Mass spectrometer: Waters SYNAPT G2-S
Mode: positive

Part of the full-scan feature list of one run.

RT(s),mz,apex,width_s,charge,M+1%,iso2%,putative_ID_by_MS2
76,663.4513,7.1e5,17,1,43,10,
76,721.5041,5.6e5,14,1,45,10,
76,701.4069,2.4e5,17,1,41,-,
76,608.3885,3.5e4,17,-,-,-,
81,195.1225,7.0e4,17,-,-,-,
81,119.0859,3.7e4,14,-,-,-,
81,479.2784,2.9e4,26,-,-,-,
81,430.2421,1.9e4,26,-,-,-,
81,285.2206,1.7e4,14,-,-,-,
81,301.2161,1.5e4,14,-,-,-,
81,311.2359,1.4e4,17,-,-,-,
85,849.5034,2.5e5,21,-,-,-,
85,385.2730,1.4e5,17,-,-,-,
85,133.0864,4.5e4,21,-,-,-,
85,611.3556,3.3e4,16,-,-,-,
85,177.1123,3.0e4,21,-,-,-,
85,239.1485,2.7e4,26,-,-,-,
85,303.2312,1.4e4,44,-,-,-,
90,639.3930,5.4e4,12,-,-,-,
90,345.2049,5.0e4,16,-,-,-,
90,783.4869,3.9e4,21,-,-,-,
90,283.1746,3.2e4,12,-,-,-,
90,309.2204,2.9e4,26,-,-,-,
90,327.2003,2.0e4,12,-,-,-,
94,133.0765,1.4e5,21,-,-,-,
94,523.3047,3.3e4,25,-,-,-,
94,567.3310,2.8e4,30,-,-,-,
97,332.3305,2.1e5,16,1,22,-,
97,360.3614,4.4e4,16,-,-,-,
102,844.5217,1.2e6,18,-,-,-,
102,833.5848,5.8e5,18,-,-,-,
102,842.5057,9.6e4,14,1,45,-,
102,794.5666,3.7e4,21,1,39,-,
102,787.4544,9.5e3,26,-,-,-,
106,822.5343,2.4e5,23,1,37,-,
106,778.5343,1.7e5,23,-,-,-,
106,787.5992,1.2e5,21,1,26,-,
106,792.5501,5.8e4,21,1,44,-,
106,816.4921,2.2e4,18,-,-,-,
106,830.5052,1.1e4,21,-,-,-,
111,758.5665,6.5e6,13,1,49,22,C42H81NO8P+
111,756.5509,1.2e6,13,1,43,-,
111,796.5220,1.1e6,18,1,42,25,
111,732.5503,3.4e5,18,-,-,-,
111,623.5012,1.8e5,14,1,43,28,
111,766.5316,1.7e5,18,-,-,-,
111,754.5341,1.1e5,18,-,-,-,
111,790.5347,9.3e4,18,-,-,-,
111,744.5508,8.3e4,26,-,-,-,
111,768.5491,8.2e4,18,-,-,-,
111,795.5094,7.1e4,18,-,-,-,
111,649.5162,2.9e4,13,-,-,-,
115,496.3392,7.2e6,12,-,-,-,LPC 16:0; C24H50NO7P [M+H]+
115,184.0736,5.9e5,14,-,-,-,
115,478.3280,5.0e5,18,-,-,-,
115,805.4167,5.9e4,26,-,-,-,
115,627.5317,5.5e4,14,-,-,-,
115,385.2728,4.7e4,18,-,-,-,
115,599.5009,4.1e4,14,-,-,-,
115,784.4873,2.2e4,25,1,38,-,
115,740.4599,2.2e4,18,-,-,-,
115,808.5153,1.8e4,18,-,-,-,
115,551.3320,1.7e4,21,-,-,-,
115,601.5141,1.2e4,18,-,-,-,
115,575.5016,1.0e4,30,-,-,-,
120,123.0556,2.9e5,46,-,-,-,
120,321.1303,5.2e4,30,1,14,-,
120,133.0862,2.1e4,46,-,-,-,
120,327.2005,2.1e4,42,-,-,-,
120,349.1821,1.4e4,38,-,-,-,
120,366.1598,1.3e4,38,-,-,-,
120,305.1560,1.2e4,30,-,-,-,
124,498.2864,4.1e4,21,1,28,-,
124,277.1044,2.4e4,26,-,-,-,
124,267.1446,1.8e4,38,-,-,-,
124,497.3022,1.3e4,21,-,-,-,
128,480.2763,2.1e5,21,1,29,9,
128,496.2712,4.1e4,26,-,-,-,
128,478.2609,1.9e4,30,-,-,-,
128,460.2501,1.4e4,30,-,-,-,
128,464.2682,1.3e4,21,-,-,-,
133,552.2372,1.7e4,25,1,24,-,
133,373.2339,1.1e4,38,1,25,-,
136,549.3380,3.1e4,33,-,-,-,
136,432.2789,2.6e4,38,-,-,-,
136,505.3116,2.5e4,38,-,-,-,
136,461.2861,2.2e4,35,-,-,-,
136,417.2599,1.7e4,38,1,25,-,
136,388.2528,1.1e4,38,1,24,-,
141,136.0621,6.6e4,42,1,7,-,
141,629.3121,6.0e4,21,1,28,-,
141,593.3641,3.3e4,33,-,-,-,
141,608.3829,3.1e4,21,1,30,-,
141,637.3901,2.8e4,33,-,-,-,
141,153.0661,2.1e4,30,1,9,-,
141,136.0396,2.0e4,30,-,-,-,
141,822.5323,1.2e4,51,-,-,-,
145,250.0931,1.1e5,38,1,11,2,
145,673.3382,3.9e4,21,1,31,-,
145,717.3638,3.6e4,17,1,31,14,
